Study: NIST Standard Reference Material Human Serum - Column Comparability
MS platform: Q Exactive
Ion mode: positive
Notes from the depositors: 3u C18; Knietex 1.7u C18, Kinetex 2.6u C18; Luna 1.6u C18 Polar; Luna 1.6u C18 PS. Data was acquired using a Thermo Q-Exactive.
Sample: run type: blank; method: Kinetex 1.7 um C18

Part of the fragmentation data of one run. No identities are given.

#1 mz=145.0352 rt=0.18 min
138.991:2 122.019:68 121.966:28 120.981:19 102.970:28 97.008:5 84.960:100 62.929:5 56.965:4

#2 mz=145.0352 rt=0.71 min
138.991:2 122.019:80 121.966:36 120.981:17 103.956:3 102.970:28 97.008:7 85.963:2 84.960:100 62.929:6 56.965:4

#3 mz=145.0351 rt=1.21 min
122.019:79 121.966:31 120.981:18 103.955:3 102.970:26 97.008:7 85.963:3 84.960:100 62.929:6 56.965:4

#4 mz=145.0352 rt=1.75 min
138.991:2 122.019:80 121.966:30 120.981:20 103.956:3 102.970:31 97.008:8 85.963:2 84.960:100 62.929:6 56.965:3

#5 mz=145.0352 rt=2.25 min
122.019:76 121.966:29 120.981:17 102.970:31 97.008:6 84.960:100 62.929:5 56.965:4

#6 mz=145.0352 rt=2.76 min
138.991:3 122.019:74 121.966:31 120.981:19 103.956:3 102.970:30 97.008:7 85.963:2 84.960:100 62.929:5 56.965:4

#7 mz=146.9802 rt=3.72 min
146.981:6 142.026:4 124.015:30 123.964:100 123.022:2 122.019:5 105.954:8 97.008:7 88.952:5 84.960:6 64.928:15

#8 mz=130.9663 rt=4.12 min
125.961:7 122.019:5 115.964:3 113.964:37 107.950:4 99.014:2 99.003:2 97.028:6 97.009:13 96.009:16 90.948:5 88.023:15 88.004:14 87.004:100 79.018:3 77.999:5 72.937:8 71.930:3

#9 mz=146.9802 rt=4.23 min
146.980:4 142.026:5 124.015:23 123.964:100 122.019:3 105.954:7 97.008:5 88.952:3 84.960:4 64.928:19

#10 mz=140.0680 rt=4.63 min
140.068:86 129.979:4 116.972:12 116.966:13 116.002:6 114.089:5 113.963:2 111.968:4 100.024:3 97.991:5 74.097:52 56.965:100

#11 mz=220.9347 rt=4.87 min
198.000:5 174.985:10 90.977:100

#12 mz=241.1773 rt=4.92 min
241.178:100 199.997:7 194.249:6 177.980:12 159.969:13 131.974:11 69.098:5

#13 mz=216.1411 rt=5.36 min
216.142:100 191.846:3 176.147:15 174.977:5 157.026:6 151.978:3 151.938:18 133.927:4 133.136:3 92.053:14 90.922:2 84.959:2 80.948:11

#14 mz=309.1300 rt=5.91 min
309.130:100 286.923:11 222.255:3 186.960:3 182.220:3

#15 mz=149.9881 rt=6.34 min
144.983:27 140.951:20 132.003:7 131.974:25 128.019:44 126.972:27 122.019:55 113.964:26 109.076:14 105.963:20 105.003:8 100.024:27 99.003:20 96.009:19 95.031:13 87.004:100 86.006:17 67.935:28

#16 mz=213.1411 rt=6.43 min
213.142:52 197.110:4 172.956:5 167.951:6 149.940:100 145.043:14 143.996:4 137.916:3 131.929:26 129.048:11 112.107:3 91.931:4 90.903:7 88.953:5 88.076:27 83.021:4 82.945:4

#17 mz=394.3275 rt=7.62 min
394.329:100 184.073:10 131.914:6 70.998:5

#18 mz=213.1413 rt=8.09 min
213.142:47 195.132:4 172.957:8 167.951:10 149.940:100 148.969:3 148.944:4 147.989:3 145.043:12 131.930:26 129.048:4 90.903:3 88.953:3 88.076:18 82.945:2

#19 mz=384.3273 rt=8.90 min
384.329:100 307.366:8 213.030:7 184.074:27 90.977:15 81.112:7 80.085:6

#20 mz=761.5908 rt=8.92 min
185.077:11 184.073:100 125.000:5 86.097:11 60.081:3

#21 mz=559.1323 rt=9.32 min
559.131:100 359.066:7 357.070:6 225.062:7 115.082:6 91.058:11 70.027:5

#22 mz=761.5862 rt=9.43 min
186.078:2 185.077:14 184.073:100 125.000:6 86.097:12 60.081:3

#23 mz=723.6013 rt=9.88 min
723.601:100 594.203:3 342.293:2 185.077:4 184.074:27 129.862:2 84.938:2 79.042:2 76.995:2 59.050:3

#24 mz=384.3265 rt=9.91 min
384.330:100 264.268:3 262.254:3 236.237:11 184.073:47 143.017:2 127.967:2 125.000:3 92.053:9 86.097:4 60.081:2 57.070:2

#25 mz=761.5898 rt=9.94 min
186.078:3 185.077:14 184.073:100 125.000:5 86.096:11 60.081:2

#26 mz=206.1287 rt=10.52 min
166.098:23 165.114:100 148.087:7 133.975:5 127.129:4 126.835:5 124.087:11 115.964:21 83.060:12

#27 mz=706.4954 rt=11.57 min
663.449:21 607.392:48 552.330:7 551.328:48 518.479:5 514.751:5 496.269:11 495.265:100 439.203:49 383.141:10 330.983:5 236.941:5 182.110:5 57.070:6

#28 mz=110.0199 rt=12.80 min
97.009:4 96.009:12 93.045:3 88.004:7 87.004:100 86.006:3 77.999:5 72.937:3 70.065:5 69.045:11

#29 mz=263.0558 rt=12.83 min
204.019:32 190.999:5 189.091:3 182.007:3 181.003:100 162.993:37 145.986:2 144.982:97 139.977:8 138.993:3 121.966:55 103.955:7 62.929:2 58.066:12 57.070:3

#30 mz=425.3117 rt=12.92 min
425.312:100 416.807:14 416.307:26 363.221:7 345.211:34 264.267:9 262.253:13 258.041:9 240.032:8 220.937:8 216.978:14 198.968:51 184.073:9 180.958:8 125.000:7 90.977:25 86.096:46 84.960:7

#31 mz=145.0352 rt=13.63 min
138.991:2 122.019:69 121.966:51 120.981:19 118.967:3 103.956:4 102.970:30 97.008:7 85.963:3 84.960:100 62.929:9 56.965:4

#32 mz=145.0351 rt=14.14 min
138.992:2 122.969:2 122.019:83 121.966:60 120.981:19 103.956:5 102.970:32 97.008:7 85.963:2 84.960:100 62.929:10 56.965:4
